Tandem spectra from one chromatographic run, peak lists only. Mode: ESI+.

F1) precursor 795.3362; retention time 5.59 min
- 409.162 | 100
- 410.173 | 34
- 135.003 | 22
- 490.298 | 19
- 453.840 | 17
- 313.680 | 17
- 398.086 | 16
- 697.024 | 15
- 129.100 | 15
- 364.985 | 14

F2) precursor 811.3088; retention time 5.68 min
- 425.136 | 100
- 426.138 | 24
- 184.074 | 14
- 341.955 | 14
- 427.140 | 12
- 409.180 | 11
- 417.115 | 11
- 425.217 | 11
- 316.120 | 11
- 361.238 | 10

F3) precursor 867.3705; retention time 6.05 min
- 453.166 | 100
- 454.175 | 29
- 437.190 | 22
- 455.166 | 8
- 342.856 | 8
- 184.073 | 7
- 141.067 | 7
- 553.150 | 7
- 206.061 | 7
- 320.806 | 7

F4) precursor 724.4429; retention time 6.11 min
- 437.193 | 100
- 438.197 | 42
- 313.322 | 14
- 436.199 | 14
- 184.073 | 13
- 420.129 | 13
- 107.084 | 13
- 386.116 | 12
- 368.166 | 12
- 658.086 | 12

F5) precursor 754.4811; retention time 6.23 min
- 437.194 | 100
- 438.197 | 55
- 184.074 | 51
- 361.934 | 16
- 147.114 | 15
- 324.677 | 14
- 415.095 | 12
- 452.946 | 12
- 359.223 | 11
- 695.439 | 11

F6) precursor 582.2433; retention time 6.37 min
- 437.194 | 100
- 438.195 | 20
- 167.089 | 18
- 461.213 | 17
- 151.080 | 15
- 279.976 | 15
- 276.052 | 13
- 428.124 | 13
- 410.480 | 12
- 572.290 | 12

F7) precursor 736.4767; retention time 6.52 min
- 437.194 | 100
- 438.194 | 22
- 361.016 | 10
- 274.940 | 10
- 322.268 | 10
- 473.200 | 10
- 549.468 | 10
- 728.825 | 10
- 275.266 | 10
- 158.154 | 9

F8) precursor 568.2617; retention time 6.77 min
- 481.226 | 100
- 463.220 | 65
- 184.074 | 62
- 104.108 | 32
- 124.937 | 32
- 482.221 | 31
- 482.285 | 23
- 340.314 | 23
- 568.253 | 22
- 407.076 | 21

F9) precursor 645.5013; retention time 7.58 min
- 345.238 | 100
- 346.242 | 53
- 323.255 | 18
- 347.239 | 16
- 257.244 | 15
- 133.083 | 13
- 217.103 | 13
- 165.090 | 12
- 207.067 | 12
- 643.529 | 11

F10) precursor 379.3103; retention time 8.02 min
- 379.312 | 100
- 113.058 | 14
- 183.096 | 12
- 133.092 | 11
- 125.071 | 10
- 246.137 | 10
- 173.098 | 10
- 196.103 | 10
- 185.982 | 10
- 247.211 | 9

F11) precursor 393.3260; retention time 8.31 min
- 393.328 | 100
- 104.102 | 13
- 125.007 | 13
- 136.929 | 13
- 208.135 | 13
- 378.371 | 11
- 265.267 | 11
- 140.073 | 11
- 223.143 | 11
- 121.069 | 10

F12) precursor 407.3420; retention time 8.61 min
- 407.342 | 100
- 182.083 | 19
- 184.074 | 9
- 264.271 | 6
- 195.095 | 4
- 396.769 | 3
- 227.142 | 3
- 62.976 | 3
- 149.136 | 3
- 279.188 | 3

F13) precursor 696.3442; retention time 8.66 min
- 659.288 | 100
- 581.243 | 28
- 637.306 | 20
- 660.288 | 9
- 638.304 | 7
- 582.246 | 6
- 525.184 | 4
- 639.308 | 3
- 337.022 | 3
- 677.292 | 3

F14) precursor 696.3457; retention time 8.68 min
- 659.287 | 100
- 581.244 | 20
- 637.307 | 10
- 660.287 | 8
- 638.314 | 7
- 582.243 | 6
- 525.178 | 4
- 552.533 | 3
- 526.190 | 3

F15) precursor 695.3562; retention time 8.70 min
- 659.288 | 100
- 184.074 | 53
- 581.241 | 48
- 551.517 | 39
- 637.304 | 38
- 143.127 | 21
- 582.248 | 21
- 638.310 | 18
- 185.086 | 16
- 186.079 | 15

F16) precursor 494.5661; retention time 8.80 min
- 494.565 | 100
- 256.073 | 10
- 271.287 | 10
- 392.360 | 9
- 475.344 | 8
- 492.410 | 8
- 366.179 | 8
- 413.377 | 8
- 266.295 | 8
- 337.277 | 8

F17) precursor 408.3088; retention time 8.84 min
- 184.072 | 100
- 264.266 | 52
- 125.000 | 49
- 250.175 | 44
- 265.271 | 34
- 182.080 | 32
- 118.091 | 29
- 131.018 | 28
- 164.098 | 28
- 121.086 | 24

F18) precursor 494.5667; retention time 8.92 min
- 494.565 | 100
- 86.092 | 12
- 256.263 | 12
- 339.255 | 11
- 266.132 | 11
- 492.412 | 11
- 197.090 | 11
- 465.324 | 10
- 195.939 | 10
- 254.050 | 10

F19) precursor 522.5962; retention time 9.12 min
- 522.597 | 100
- 479.350 | 8
- 350.379 | 6
- 520.581 | 6
- 366.254 | 5
- 179.152 | 4
- 270.325 | 4
- 503.391 | 4
- 306.131 | 4
- 123.118 | 4

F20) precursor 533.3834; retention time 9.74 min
- 533.382 | 100
- 495.299 | 79
- 284.297 | 39
- 531.385 | 33
- 378.123 | 29
- 235.011 | 25
- 330.214 | 23
- 393.183 | 23
- 176.090 | 23
- 259.052 | 23

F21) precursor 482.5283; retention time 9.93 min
- 482.530 | 100
- 480.548 | 85
- 441.330 | 17
- 255.295 | 17
- 464.513 | 16
- 480.387 | 15
- 226.248 | 15
- 254.285 | 15
- 227.202 | 14
- 218.153 | 13

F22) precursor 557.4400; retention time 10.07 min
- 557.436 | 100
- 554.568 | 23
- 278.146 | 13
- 451.377 | 12
- 120.097 | 11
- 491.804 | 11
- 445.069 | 10
- 242.858 | 10
- 333.182 | 10
- 163.091 | 10

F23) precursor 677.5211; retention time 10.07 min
- 536.503 | 100
- 537.509 | 51
- 184.075 | 39
- 140.075 | 22
- 675.503 | 20
- 176.068 | 20
- 675.466 | 19
- 675.646 | 19
- 617.400 | 17
- 266.303 | 17

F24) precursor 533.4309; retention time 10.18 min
- 533.428 | 100
- 491.378 | 65
- 256.264 | 32
- 369.243 | 31
- 107.098 | 29
- 416.162 | 29
- 148.082 | 27
- 252.273 | 27
- 453.472 | 27
- 138.058 | 26

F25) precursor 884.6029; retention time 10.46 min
- 884.603 | 100
- 305.981 | 15
- 882.700 | 10
- 301.271 | 7
- 167.927 | 6
- 184.073 | 6
- 306.992 | 6
- 880.491 | 6
- 881.495 | 6
- 104.108 | 5

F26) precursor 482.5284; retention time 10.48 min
- 480.548 | 100
- 482.532 | 99
- 282.312 | 50
- 254.283 | 40
- 226.255 | 35
- 326.305 | 28
- 336.372 | 25
- 286.307 | 23
- 437.390 | 21
- 464.524 | 16

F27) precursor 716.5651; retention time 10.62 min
- 264.268 | 100
- 184.073 | 54
- 519.495 | 40
- 518.494 | 39
- 575.505 | 26
- 536.505 | 25
- 577.524 | 18
- 265.276 | 15
- 252.271 | 14
- 272.260 | 13

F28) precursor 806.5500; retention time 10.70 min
- 738.548 | 100
- 184.072 | 56
- 146.983 | 52
- 739.552 | 28
- 601.516 | 23
- 746.515 | 19
- 749.514 | 17
- 625.515 | 17
- 307.256 | 17
- 626.528 | 16

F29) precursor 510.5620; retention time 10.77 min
- 508.579 | 100
- 510.563 | 63
- 282.314 | 24
- 254.278 | 19
- 286.306 | 14
- 492.523 | 13
- 117.091 | 13
- 256.256 | 12
- 493.548 | 10
- 380.345 | 9

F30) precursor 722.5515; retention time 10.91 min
- 722.553 | 100
- 542.497 | 13
- 666.478 | 13
- 578.527 | 8
- 121.097 | 7
- 185.079 | 7
- 605.392 | 7
- 184.074 | 7
- 394.327 | 7
- 542.909 | 7

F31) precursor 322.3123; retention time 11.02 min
- 322.311 | 100
- 110.062 | 29
- 98.071 | 11
- 227.132 | 9
- 97.051 | 8
- 278.220 | 7
- 285.687 | 7
- 54.055 | 6
- 222.975 | 6
- 233.105 | 6

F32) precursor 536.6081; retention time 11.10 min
- 282.280 | 100
- 536.612 | 90
- 534.571 | 34
- 281.306 | 24
- 254.286 | 24
- 282.323 | 19
- 284.289 | 18
- 83.059 | 17
- 283.284 | 15
- 264.273 | 14

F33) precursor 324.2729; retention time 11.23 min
- 324.273 | 100
- 322.310 | 30
- 112.022 | 26
- 132.104 | 14
- 317.115 | 14
- 214.030 | 13
- 233.153 | 12
- 100.020 | 12
- 186.006 | 12
- 101.010 | 11

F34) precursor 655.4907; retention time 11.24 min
- 655.486 | 100
- 546.076 | 17
- 309.203 | 17
- 364.369 | 16
- 591.464 | 16
- 630.841 | 16
- 573.474 | 15
- 174.017 | 15
- 335.082 | 14
- 442.933 | 14

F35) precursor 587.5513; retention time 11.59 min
- 587.554 | 100
- 584.619 | 17
- 190.022 | 13
- 585.487 | 12
- 224.122 | 11
- 284.288 | 11
- 176.067 | 10
- 473.445 | 10
- 151.010 | 10
- 374.354 | 9

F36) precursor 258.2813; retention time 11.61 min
- 175.065 | 100
- 186.057 | 32
- 174.062 | 15
- 146.067 | 13
- 176.074 | 13
- 156.083 | 12
- 186.034 | 11
- 202.118 | 11
- 183.107 | 11
- 184.100 | 11

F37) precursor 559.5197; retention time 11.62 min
- 559.519 | 100
- 264.275 | 33
- 556.579 | 30
- 96.091 | 21
- 322.351 | 21
- 176.162 | 19
- 219.177 | 19
- 89.059 | 18
- 416.362 | 18
- 191.037 | 17

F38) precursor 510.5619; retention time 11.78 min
- 508.581 | 100
- 510.560 | 61
- 256.264 | 24
- 176.063 | 18
- 447.304 | 17
- 282.316 | 15
- 493.570 | 14
- 492.546 | 13
- 254.284 | 12
- 420.317 | 11

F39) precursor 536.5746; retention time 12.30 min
- 536.574 | 100
- 282.278 | 35
- 283.286 | 19
- 270.317 | 18
- 87.979 | 16
- 236.803 | 14
- 495.438 | 14
- 492.546 | 14
- 350.237 | 13
- 271.319 | 13

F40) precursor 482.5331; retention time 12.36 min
- 482.533 | 100
- 480.553 | 71
- 254.285 | 43
- 464.520 | 26
- 258.280 | 25
- 226.254 | 16
- 255.295 | 15
- 240.268 | 13
- 324.359 | 12
- 479.693 | 11

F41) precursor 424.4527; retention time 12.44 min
- 424.457 | 100
- 200.204 | 21
- 296.353 | 13
- 101.056 | 13
- 215.259 | 12
- 256.262 | 12
- 300.296 | 12
- 165.114 | 12
- 233.023 | 10
- 149.025 | 10

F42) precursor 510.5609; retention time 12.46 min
- 510.561 | 100
- 508.580 | 84
- 282.317 | 20
- 254.282 | 18
- 286.311 | 16
- 492.546 | 15
- 107.090 | 12
- 284.293 | 12
- 256.300 | 12
- 107.964 | 11

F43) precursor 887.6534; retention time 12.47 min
- 887.654 | 100
- 226.948 | 21
- 307.074 | 16
- 301.026 | 13
- 615.483 | 13
- 371.162 | 13
- 492.915 | 13
- 561.248 | 12
- 148.036 | 12
- 428.975 | 12

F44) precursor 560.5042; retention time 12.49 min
- 560.507 | 100
- 558.550 | 26
- 345.961 | 26
- 45.999 | 24
- 158.966 | 24
- 164.138 | 23
- 162.052 | 22
- 310.020 | 22
- 104.008 | 22
- 147.120 | 21

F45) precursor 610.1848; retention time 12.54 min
- 355.069 | 100
- 239.096 | 62
- 285.008 | 62
- 356.073 | 50
- 299.062 | 44
- 167.059 | 36
- 221.082 | 32
- 373.078 | 29
- 281.048 | 28
- 286.009 | 25

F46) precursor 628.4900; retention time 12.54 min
- 560.503 | 100
- 561.508 | 37
- 562.510 | 14
- 313.277 | 9
- 585.529 | 7
- 314.286 | 7
- 625.662 | 6
- 325.237 | 6
- 133.090 | 5
- 472.340 | 5

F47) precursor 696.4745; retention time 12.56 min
- 560.501 | 100
- 561.510 | 71
- 226.957 | 16
- 694.647 | 12
- 479.412 | 11
- 135.000 | 11
- 163.119 | 10
- 433.223 | 10
- 90.977 | 10
- 400.819 | 10

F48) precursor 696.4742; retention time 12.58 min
- 560.501 | 100
- 561.503 | 50
- 561.564 | 11
- 308.252 | 11
- 562.503 | 10
- 298.973 | 10
- 574.182 | 9
- 527.286 | 9
- 207.207 | 9
- 476.191 | 9

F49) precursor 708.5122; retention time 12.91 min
- 607.388 | 100
- 663.455 | 92
- 551.331 | 56
- 608.391 | 45
- 495.269 | 45
- 664.454 | 43
- 552.331 | 31
- 184.071 | 20
- 441.208 | 19
- 552.393 | 15

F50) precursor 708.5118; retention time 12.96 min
- 607.392 | 100
- 663.454 | 98
- 551.330 | 63
- 664.459 | 54
- 495.265 | 48
- 608.395 | 30
- 552.336 | 29
- 184.076 | 10
- 439.210 | 10
- 551.405 | 9

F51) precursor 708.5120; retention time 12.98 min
- 607.393 | 100
- 663.454 | 77
- 551.327 | 77
- 664.459 | 46
- 608.396 | 44
- 495.266 | 43
- 552.331 | 31
- 496.275 | 17
- 551.385 | 12
- 665.465 | 11

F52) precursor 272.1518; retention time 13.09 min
- 230.140 | 100
- 148.089 | 55
- 121.075 | 29
- 149.089 | 14
- 255.134 | 14
- 169.065 | 13
- 214.101 | 13
- 160.092 | 13
- 183.087 | 12
- 147.070 | 12

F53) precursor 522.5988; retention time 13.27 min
- 522.599 | 100
- 291.108 | 14
- 268.313 | 14
- 153.164 | 14
- 292.164 | 13
- 370.061 | 13
- 378.998 | 12
- 418.266 | 12
- 318.125 | 12
- 322.319 | 12

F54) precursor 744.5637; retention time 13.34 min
- 184.074 | 100
- 603.533 | 32
- 605.543 | 23
- 604.534 | 16
- 601.526 | 11
- 111.114 | 10
- 497.836 | 9
- 410.826 | 9
- 575.502 | 9
- 600.518 | 9

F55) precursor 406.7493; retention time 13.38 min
- 335.168 | 100
- 336.169 | 67
- 356.193 | 56
- 109.099 | 56
- 312.802 | 54
- 264.265 | 50
- 184.073 | 48
- 335.938 | 41
- 251.121 | 37
- 405.212 | 37

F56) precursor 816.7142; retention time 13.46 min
- 184.075 | 100
- 184.116 | 17
- 296.179 | 16
- 692.764 | 16
- 185.069 | 15
- 492.841 | 14
- 617.523 | 14
- 86.095 | 13
- 107.966 | 13
- 484.833 | 13

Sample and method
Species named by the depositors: Homo sapiens
Acquired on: maXis
Preparation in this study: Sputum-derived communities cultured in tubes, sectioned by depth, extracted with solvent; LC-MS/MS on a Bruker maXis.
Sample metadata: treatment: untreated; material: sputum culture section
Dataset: 3D WinCF Tubes
Tags: cystic fibrosis
